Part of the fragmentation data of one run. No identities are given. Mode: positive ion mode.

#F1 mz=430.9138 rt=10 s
ms2 = [(80.947,1000),(82.945,261),(98.917,73),(112.895,178),(120.002,63),(134.019,429),(138.908,432),(140.904,259),(177.062,66),(191.079,209),(196.866,559),(198.862,398),(199.994,78),(200.040,164),(200.860,166),(214.007,307),(219.086,82),(221.020,93),(248.805,73),(254.827,163),(256.820,243),(258.816,82),(272.853,76),(274.848,64),(280.095,75),(359.043,164),(396.995,526),(403.015,66)]

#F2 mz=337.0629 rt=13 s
ms2 = [(103.985,57),(104.107,80),(132.003,608),(134.017,73),(138.054,81),(146.020,398),(160.034,138),(162.051,57),(164.031,61),(175.046,276),(178.010,246),(182.044,62),(189.062,63),(203.050,61),(203.078,384),(204.026,845),(217.056,124),(221.019,262),(221.051,112),(221.088,67),(233.051,147),(235.069,102),(247.063,69),(261.046,175),(279.057,748),(289.063,70),(317.054,107),(337.063,1000)]

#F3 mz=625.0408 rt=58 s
ms2 = [(477.990,45),(540.006,110),(558.017,37),(622.029,1000),(623.032,190)]

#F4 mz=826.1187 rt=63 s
ms2 = [(146.060,33),(188.072,426),(189.075,51),(205.098,146),(622.029,1000),(623.029,149)]

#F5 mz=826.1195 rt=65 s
ms2 = [(188.072,370),(189.075,45),(205.098,125),(622.029,1000),(623.032,118)]

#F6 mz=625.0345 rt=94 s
ms2 = [(477.991,46),(540.006,118),(558.017,40),(622.029,1000),(623.032,197)]

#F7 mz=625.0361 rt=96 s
ms2 = [(477.990,45),(540.006,118),(558.017,41),(622.029,1000),(623.032,191)]

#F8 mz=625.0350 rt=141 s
ms2 = [(477.990,44),(540.006,114),(558.017,40),(622.029,1000),(623.031,184)]

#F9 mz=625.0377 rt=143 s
ms2 = [(477.991,45),(540.007,109),(558.018,34),(622.029,1000),(623.032,198)]

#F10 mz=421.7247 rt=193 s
ms2 = [(86.097,108),(101.071,37),(110.071,817),(119.050,70),(136.076,403),(138.067,79),(159.093,110),(171.114,74),(178.135,356),(179.136,79),(206.131,73),(213.022,38),(218.150,34),(223.156,629),(224.158,96),(234.127,50),(245.146,53),(251.151,1000),(252.156,89),(275.176,34),(290.162,747),(291.166,193),(299.169,56),(308.172,308),(309.173,93),(386.209,47),(393.260,138),(394.268,71)]

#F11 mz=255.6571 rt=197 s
ms2 = [(83.060,42),(86.097,76),(93.045,44),(95.060,96),(110.071,1000),(111.073,37),(121.040,46),(138.067,46),(178.135,488),(179.139,55),(206.126,37),(223.156,293),(233.139,45),(245.142,47),(251.151,234),(252.155,49)]

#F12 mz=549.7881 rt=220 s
ms2 = [(83.063,39),(86.096,36),(110.072,1000),(130.066,102),(138.067,49),(158.092,58),(159.093,282),(165.081,56),(169.078,78),(170.063,63),(173.128,36),(175.119,212),(195.090,56),(201.122,49),(227.177,39),(246.109,62),(251.130,50),(271.176,57),(279.123,60),(288.130,76),(296.153,284),(297.153,54),(306.125,62),(316.133,53),(324.146,208),(357.141,54),(403.163,70),(549.786,181)]

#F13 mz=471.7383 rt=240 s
ms2 = [(83.059,126),(86.096,708),(110.072,1000),(130.069,81),(132.102,463),(159.092,504),(165.078,216),(169.077,203),(173.130,224),(195.088,138),(216.100,97),(224.118,118),(251.133,206),(279.126,90),(288.137,119),(296.152,971),(297.155,165),(306.123,428),(307.128,126),(316.129,166),(324.146,859),(325.151,142),(368.127,89),(385.159,77),(435.178,395),(436.184,78),(453.192,187),(454.193,106)]

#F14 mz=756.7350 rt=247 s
ms2 = [(155.082,120),(172.073,34),(173.130,150),(201.126,144),(224.105,31),(229.119,116),(269.128,198),(270.111,144),(280.128,153),(287.138,62),(328.188,54),(337.152,64),(389.182,141),(416.197,34),(417.187,77),(434.203,1000),(435.209,83),(533.269,32)]

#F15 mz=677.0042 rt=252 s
ms2 = [(110.072,166),(127.086,105),(152.107,90),(155.082,394),(196.147,149),(197.129,236),(213.086,105),(214.156,610),(215.156,107),(224.141,164),(225.124,274),(242.151,484),(263.140,1000),(264.143,162),(281.162,313),(282.149,123),(299.173,638),(301.131,84),(310.142,150),(312.156,86),(366.251,117),(367.165,110),(367.235,98),(394.244,199),(412.258,116),(464.211,128),(465.222,86),(655.286,100)]

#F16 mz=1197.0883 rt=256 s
ms2 = [(101.071,185),(157.133,140),(185.129,116),(233.149,109),(242.151,199),(313.189,1000),(314.189,210),(325.188,190),(359.157,85),(426.273,287),(427.270,99),(490.255,97),(509.309,159),(527.318,363),(528.320,158),(644.290,99),(672.370,346),(673.373,139),(690.390,137),(787.398,94),(804.425,322),(805.416,99),(945.472,129),(946.480,95),(1080.517,115),(1081.522,96),(1188.567,96),(1197.092,382)]

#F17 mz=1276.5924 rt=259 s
ms2 = [(175.120,147),(187.144,238),(197.126,66),(215.141,384),(326.177,63),(344.183,1000),(345.181,224),(429.274,91),(457.270,309),(458.270,87),(471.181,472),(472.170,146),(785.391,64),(813.320,83),(926.406,98),(927.442,161),(957.451,69),(1047.974,221),(1048.458,396),(1048.960,312),(1049.465,182),(1049.953,92),(1105.004,65),(1105.507,79),(1169.526,525),(1170.523,340),(1171.518,184),(1276.589,449)]

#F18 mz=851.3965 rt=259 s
ms2 = [(86.097,253),(104.054,269),(175.118,87),(185.091,95),(187.146,582),(212.104,242),(213.086,85),(215.140,431),(269.124,78),(344.182,1000),(345.185,288),(356.159,100),(385.134,143),(429.268,96),(437.248,100),(453.177,109),(457.265,264),(458.278,82),(471.181,593),(472.167,106),(473.190,129),(585.264,595),(585.770,392),(654.285,75),(682.284,147),(683.270,168),(785.400,158),(813.312,170)]

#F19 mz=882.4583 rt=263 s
ms2 = [(70.063,87),(86.095,224),(101.070,53),(132.102,121),(136.075,399),(183.150,458),(184.154,84),(199.111,100),(211.145,561),(212.148,100),(243.114,138),(244.112,49),(249.160,757),(250.122,48),(250.166,54),(265.106,62),(265.142,53),(277.155,420),(311.144,56),(328.114,64),(334.175,53),(342.240,1000),(343.246,160),(344.243,55),(443.285,88),(465.246,55),(691.302,65),(882.469,115)]

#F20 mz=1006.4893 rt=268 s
ms2 = [(86.096,116),(110.071,120),(155.083,129),(263.140,595),(264.143,104),(310.141,65),(367.236,264),(395.232,206),(400.199,103),(409.209,72),(418.210,71),(464.214,170),(465.220,56),(549.302,102),(563.286,149),(564.274,63),(677.818,91),(731.839,288),(732.340,215),(732.848,110),(733.340,58),(792.342,98),(808.880,707),(809.381,443),(809.880,362),(810.375,118),(875.426,84),(1006.486,1000)]

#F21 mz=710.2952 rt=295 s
ms2 = [(69.033,181),(113.059,601),(120.082,65),(146.095,48),(156.012,231),(164.107,51),(198.022,74),(202.158,64),(219.188,82),(237.197,86),(241.103,226),(245.164,89),(263.177,93),(264.177,42),(286.092,50),(318.064,290),(319.066,72),(336.073,125),(392.201,952),(393.205,182),(393.241,46),(394.201,118),(403.160,38),(434.211,166),(518.233,66),(554.252,1000),(555.254,329),(556.252,104)]

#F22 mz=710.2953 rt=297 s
ms2 = [(69.033,384),(86.097,50),(108.044,71),(113.061,788),(114.064,56),(134.096,53),(146.097,59),(156.012,457),(164.107,84),(198.021,53),(202.159,158),(219.187,80),(237.198,113),(241.101,248),(245.166,141),(254.104,87),(263.176,157),(286.090,60),(318.065,466),(336.078,138),(392.201,1000),(393.203,262),(394.196,89),(434.211,165),(435.214,54),(554.255,914),(555.258,407),(556.254,104)]

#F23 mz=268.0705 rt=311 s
ms2 = [(127.036,1000)]

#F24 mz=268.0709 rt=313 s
ms2 = [(121.062,58),(125.043,61),(127.036,1000),(209.027,54),(223.034,61),(237.055,66),(257.057,58)]

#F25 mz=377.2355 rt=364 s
ms2 = [(125.071,65),(126.055,48),(208.144,142),(209.130,427),(210.130,71),(218.130,247),(219.114,107),(274.193,45),(275.177,296),(276.181,47),(292.204,812),(293.190,497),(294.191,101),(302.187,1000),(303.190,195),(358.251,103)]

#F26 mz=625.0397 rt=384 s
ms2 = [(477.990,50),(540.006,118),(558.018,39),(622.029,1000),(623.032,193)]

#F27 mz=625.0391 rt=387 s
ms2 = [(477.991,50),(540.006,122),(558.017,41),(622.029,1000),(623.031,190)]

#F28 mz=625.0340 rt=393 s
ms2 = [(477.991,43),(540.007,122),(558.019,41),(622.029,1000),(623.032,188)]

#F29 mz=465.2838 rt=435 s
ms2 = [(98.982,36),(155.011,57),(285.223,31),(287.237,34),(292.302,1000),(293.304,232),(310.312,288),(311.314,84),(390.289,54),(446.314,34),(465.285,667)]

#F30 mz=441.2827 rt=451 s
ms2 = [(105.069,28),(131.088,43),(149.134,29),(158.996,28),(176.992,62),(269.227,45),(287.236,100),(288.245,42),(331.215,49),(346.243,32),(355.214,37),(438.267,31),(439.222,140),(441.282,1000)]

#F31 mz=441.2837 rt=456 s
ms2 = [(95.086,68),(107.085,57),(125.096,67),(133.098,62),(149.134,58),(155.013,64),(189.009,49),(201.013,46),(287.244,51),(373.226,49),(387.324,106),(439.227,117),(441.283,1000)]

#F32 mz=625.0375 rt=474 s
ms2 = [(477.990,47),(540.007,120),(558.017,37),(622.029,1000),(623.032,203)]

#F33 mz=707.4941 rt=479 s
ms2 = [(707.492,1000),(707.677,19)]

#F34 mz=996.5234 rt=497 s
ms2 = [(69.032,61),(113.060,398),(114.065,40),(146.095,30),(156.010,70),(164.110,31),(203.181,31),(219.189,56),(241.099,61),(245.166,65),(263.177,102),(374.187,31),(392.201,1000),(393.204,293),(394.204,94),(395.206,31),(434.208,156),(435.215,59),(436.193,43),(437.198,45),(548.246,44),(840.482,693),(841.485,360),(842.493,160),(843.491,33),(994.511,53),(996.524,89)]

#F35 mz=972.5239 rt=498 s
ms2 = [(69.033,76),(113.060,345),(114.063,38),(120.083,36),(156.013,90),(164.110,35),(202.156,39),(241.101,130),(245.167,78),(263.177,133),(281.190,32),(392.201,938),(393.204,315),(394.203,74),(418.182,50),(434.214,191),(435.219,45),(436.191,96),(780.468,59),(816.481,1000),(817.489,421),(818.482,190),(819.471,53)]

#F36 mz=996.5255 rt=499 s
ms2 = [(69.035,44),(113.060,106),(156.012,32),(392.200,344),(393.201,79),(394.212,37),(434.205,51),(612.242,104),(840.486,209),(841.486,108),(842.493,56),(994.506,1000),(996.511,230)]

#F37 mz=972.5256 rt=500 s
ms2 = [(69.033,75),(113.060,583),(114.063,59),(120.078,32),(134.096,31),(146.097,31),(156.012,125),(202.160,75),(216.050,41),(237.194,40),(241.101,145),(245.164,67),(263.175,119),(320.150,41),(392.200,1000),(393.205,177),(394.198,89),(418.184,112),(434.211,198),(435.216,69),(436.192,61),(780.453,62),(781.456,36),(798.473,31),(816.483,760),(817.484,300),(818.491,138)]

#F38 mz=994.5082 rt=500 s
ms2 = [(113.059,68),(156.011,38),(241.101,30),(263.173,46),(392.202,257),(393.203,29),(434.212,37),(612.227,110),(613.245,53),(840.479,146),(841.473,67),(994.507,1000)]

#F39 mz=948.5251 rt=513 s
ms2 = [(69.032,125),(113.061,496),(156.012,139),(184.078,39),(202.158,72),(219.186,97),(237.197,49),(239.238,81),(241.100,117),(245.165,70),(263.178,143),(281.183,53),(392.202,1000),(393.208,196),(394.202,38),(401.287,46),(418.178,85),(434.210,149),(435.220,44),(436.195,40),(574.306,113),(575.314,63),(756.460,97),(758.474,44),(792.482,842),(793.490,484),(794.495,168),(836.468,41)]

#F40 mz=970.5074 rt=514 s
ms2 = [(113.062,44),(392.197,53),(612.240,49),(613.228,37),(816.493,61),(970.511,1000)]

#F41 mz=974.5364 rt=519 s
ms2 = [(69.034,92),(113.061,463),(146.100,55),(201.150,52),(237.197,59),(241.099,107),(245.168,93),(263.176,60),(265.253,93),(320.163,52),(392.202,1000),(393.204,301),(394.210,77),(418.179,110),(434.215,267),(436.187,56),(509.385,57),(818.500,840),(819.498,462),(820.495,143),(970.523,57),(971.504,66),(972.524,63),(974.541,80)]

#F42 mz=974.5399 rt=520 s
ms2 = [(69.034,145),(113.059,429),(114.065,53),(140.015,65),(146.095,63),(156.013,69),(202.156,92),(219.187,73),(241.103,160),(263.176,98),(265.263,53),(374.190,61),(392.201,1000),(393.205,229),(394.197,68),(418.173,66),(434.213,177),(435.217,106),(436.186,90),(436.227,61),(782.476,75),(818.497,888),(819.501,566),(820.504,212),(821.507,66),(862.471,54),(970.502,73),(971.511,202)]

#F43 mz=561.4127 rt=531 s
ms2 = [(337.236,40),(339.260,32),(543.411,19),(558.381,23),(559.130,250),(559.398,88),(561.413,1000)]

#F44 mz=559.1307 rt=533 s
ms2 = [(123.116,12),(169.055,12),(223.062,47),(224.067,23),(225.048,53),(226.045,26),(227.040,22),(268.994,17),(281.054,30),(281.172,20),(283.051,27),(283.188,12),(285.015,12),(286.013,23),(287.008,26),(299.063,31),(301.058,47),(302.058,13),(337.232,17),(339.258,34),(355.071,34),(356.073,34),(357.067,94),(358.066,28),(372.104,21),(432.085,12),(557.373,13),(559.131,1000)]

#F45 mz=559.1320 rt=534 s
ms2 = [(73.047,27),(223.066,22),(224.066,26),(225.064,34),(226.042,21),(227.047,36),(259.241,21),(269.000,37),(281.171,21),(283.046,22),(286.012,26),(287.005,43),(301.062,71),(305.015,32),(339.247,68),(356.071,38),(357.071,133),(374.117,24),(428.232,22),(557.389,27),(559.132,1000)]

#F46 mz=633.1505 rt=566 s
ms2 = [(80.947,24),(223.062,65),(224.068,36),(225.063,57),(226.051,24),(227.040,29),(267.001,27),(281.060,26),(285.011,39),(286.011,33),(287.009,37),(299.067,78),(300.069,43),(301.065,58),(355.072,88),(356.072,99),(357.067,197),(358.069,52),(359.033,26),(359.068,22),(361.030,45),(371.094,31),(372.103,40),(373.100,42),(631.451,32),(633.149,1000)]

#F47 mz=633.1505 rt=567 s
ms2 = [(91.057,23),(223.065,92),(224.066,28),(225.061,67),(226.048,28),(227.042,27),(266.998,14),(283.047,14),(285.011,52),(286.013,42),(287.006,42),(288.008,16),(299.062,61),(300.065,33),(301.061,66),(343.015,16),(355.072,75),(356.070,91),(357.069,140),(358.071,41),(359.027,23),(359.072,28),(360.032,20),(361.027,44),(371.103,18),(372.102,16),(373.100,17),(633.149,1000)]

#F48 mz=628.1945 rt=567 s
ms2 = [(73.046,85),(149.045,53),(167.056,71),(223.065,507),(224.066,129),(225.044,189),(226.042,52),(267.000,104),(281.052,149),(285.011,342),(286.011,108),(287.009,46),(297.083,45),(299.063,459),(300.063,87),(301.063,82),(303.021,49),(341.021,102),(355.071,1000),(356.071,321),(357.070,233),(359.031,225),(360.029,47),(361.028,54),(371.102,198),(372.102,55),(373.092,55),(429.087,66)]

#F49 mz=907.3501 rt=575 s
ms2 = [(907.218,17),(907.349,1000)]

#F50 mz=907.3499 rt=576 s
ms2 = [(284.813,31),(907.352,1000)]

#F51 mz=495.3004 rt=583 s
ms2 = [(184.890,64),(495.301,1000)]

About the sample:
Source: Homo sapiens
Acquired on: maXis
Run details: method: C18 reverse phase, positive ESI, Bruker maXis Impact HD; material: blood plasma; extract: ethanol-water (9:1); clinical group: AIDS
Study: U19 - HNRC Plasma HIV and Depression - Updated Project - ReDU
MassIVE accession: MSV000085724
